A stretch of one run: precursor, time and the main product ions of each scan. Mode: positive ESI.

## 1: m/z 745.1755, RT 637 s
87.044 2
174.075 2
389.255 1
438.281 2
447.307 1
691.575 1
728.393 1
745.177 100

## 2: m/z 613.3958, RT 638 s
609.420 4
609.749 34
610.082 100
610.344 8
610.416 57
610.749 16
611.085 10

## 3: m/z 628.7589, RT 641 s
117.961 5
223.062 6
232.110 5
267.000 7
285.009 4
291.152 5
299.061 4
355.068 11
624.046 4
625.038 5
625.503 9
628.758 100

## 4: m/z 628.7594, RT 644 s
117.963 2
175.069 1
203.092 1
232.116 1
251.059 1
281.053 1
299.081 1
313.205 1
317.172 3
355.070 3
365.154 1
380.245 1
390.254 1
409.273 1
438.293 1
467.312 1
505.335 1
621.417 1
625.030 1
625.508 2
626.038 1
628.759 100

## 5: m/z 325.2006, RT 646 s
74.941 5
115.965 29
116.973 18
117.961 16
118.969 7
126.967 19
128.962 6
135.970 6
174.864 10
192.876 26
193.875 5
194.872 6
202.869 33
210.885 20
212.881 5
213.896 6
215.891 100
216.892 29
217.887 24
218.885 6
220.870 44
222.875 11
228.890 6
230.867 72
232.861 14
233.902 70
234.906 7
235.895 11
238.882 22
240.876 6
243.887 60
244.887 22
245.881 20
261.897 24
325.196 7

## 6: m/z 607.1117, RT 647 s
87.046 44
99.082 34
115.077 50
115.965 21
117.093 100
117.962 33
157.126 50
159.141 24
175.134 89
177.139 20
233.175 38

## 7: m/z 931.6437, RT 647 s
117.093 1
190.900 1
331.214 1
505.335 1
563.386 1
621.410 1
679.462 1
680.467 1
764.947 1
931.642 100

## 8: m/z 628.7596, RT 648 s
117.092 1
155.080 1
174.072 1
186.126 1
203.095 1
232.116 1
233.115 1
247.048 1
249.065 1
261.136 1
331.209 1
389.252 1
447.294 1
481.228 1
505.333 1
539.275 1
563.380 1
621.417 1
628.759 100

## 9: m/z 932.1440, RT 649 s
99.081 1
101.097 1
117.094 1
389.255 1
505.337 1
563.382 1
737.506 1
854.588 1
930.630 4
932.146 100

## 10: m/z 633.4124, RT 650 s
99.084 7
115.966 8
117.094 7
161.015 7
174.075 22
189.008 8
191.018 8
193.019 8
247.051 10
249.062 23
251.060 7
289.096 6
305.087 6
307.100 12
309.101 13
331.208 9
365.143 11
389.254 15
425.188 6
447.288 14
481.224 6
505.347 16
563.382 26
564.379 8
621.422 28
622.424 9
628.759 8
629.103 7
629.427 30
629.759 68
630.099 100
630.215 8
630.431 38
630.771 13
631.444 8
633.418 18

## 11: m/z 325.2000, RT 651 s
115.966 20
116.975 19
117.960 5
126.971 16
130.955 10
192.876 19
202.868 27
204.865 17
210.886 16
212.881 5
213.900 6
215.891 100
216.892 12
217.886 28
218.884 8
220.869 21
221.865 4
222.864 16
228.878 14
230.868 71
231.874 9
232.862 18
233.901 53
234.905 7
235.897 17
238.882 9
241.894 6
243.888 71
244.888 15
245.882 18
261.897 23
262.897 6
263.899 7
325.200 8

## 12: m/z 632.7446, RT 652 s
629.094 39
629.428 100
629.763 56
630.097 19
630.428 7

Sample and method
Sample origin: Homo sapiens
Instrument: maXis
Clinical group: pregnant
Treatment: before probiotic supplement
Method: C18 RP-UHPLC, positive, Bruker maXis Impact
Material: vaginal swab
Data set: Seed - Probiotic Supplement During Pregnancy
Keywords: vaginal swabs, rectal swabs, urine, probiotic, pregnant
